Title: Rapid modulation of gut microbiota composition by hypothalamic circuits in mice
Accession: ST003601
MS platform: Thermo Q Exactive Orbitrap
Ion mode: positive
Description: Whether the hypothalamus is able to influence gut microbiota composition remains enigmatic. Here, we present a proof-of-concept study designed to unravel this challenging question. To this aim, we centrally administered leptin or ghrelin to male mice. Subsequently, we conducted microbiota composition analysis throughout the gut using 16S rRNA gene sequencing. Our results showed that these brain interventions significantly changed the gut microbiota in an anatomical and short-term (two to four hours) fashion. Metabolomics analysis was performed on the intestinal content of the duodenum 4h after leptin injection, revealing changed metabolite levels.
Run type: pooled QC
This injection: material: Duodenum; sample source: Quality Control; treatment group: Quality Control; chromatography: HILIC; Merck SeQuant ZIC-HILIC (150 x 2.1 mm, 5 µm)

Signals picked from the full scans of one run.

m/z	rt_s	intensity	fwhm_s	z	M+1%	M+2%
355.3396	1578	7.0e4	231	-	-	-
349.2926	1578	4.0e4	302	-	-	-
165.0771	1581	1.9e6	366	-	-	-
182.9851	1581	1.3e6	787	-	-	-
72.0809	1581	9.0e5	87	-	-	-
132.0768	1581	5.1e5	13	-	-	-
60.0811	1581	4.8e5	479	-	-	-
192.9444	1581	3.5e5	228	-	-	-
440.3368	1581	1.9e5	463	-	-	-
114.0622	1581	1.1e5	167	-	-	-
167.9224	1581	6.3e4	170	-	-	-
227.9254	1581	4.2e4	186	-	-	-
354.2789	1581	4.1e4	128	-	-	-
223.8840	1581	3.8e4	58	-	-	-
152.0221	1581	3.5e4	64	-	-	-
107.9668	1584	1.7e6	373	-	-	-
199.9752	1587	2.3e5	225	-	-	-
199.9172	1587	4.6e4	238	-	-	-
191.9621	1587	4.1e4	189	-	-	-
183.9887	1591	5.9e4	283	-	-	-
202.1801	1591	3.4e4	55	-	-	-
224.0115	1594	1.3e5	212	-	-	-
180.9897	1594	8.0e4	235	-	-	-
240.9436	1594	5.1e4	132	-	-	-
95.0635	1597	5.7e4	67	-	-	-
90.0946	1600	7.1e4	19	-	-	-
74.0601	1603	4.8e5	19	-	-	-
138.9953	1603	8.7e4	215	-	-	-
174.9533	1603	6.4e4	215	-	-	-
81.0423	1607	1.4e5	106	-	-	-
223.9882	1607	1.4e5	414	-	-	-
231.1702	1607	3.7e4	87	-	-	-
79.9898	1610	6.4e5	122	-	-	-
105.1103	1610	5.9e4	29	-	-	-
125.9388	1610	4.3e4	299	-	-	-
224.8921	1610	3.8e4	87	-	-	-
172.0968	1613	3.3e4	32	-	-	-
74.0965	1616	1.1e6	26	-	-	-
213.9828	1616	2.2e5	251	-	-	-
241.0016	1616	1.3e5	215	-	-	-
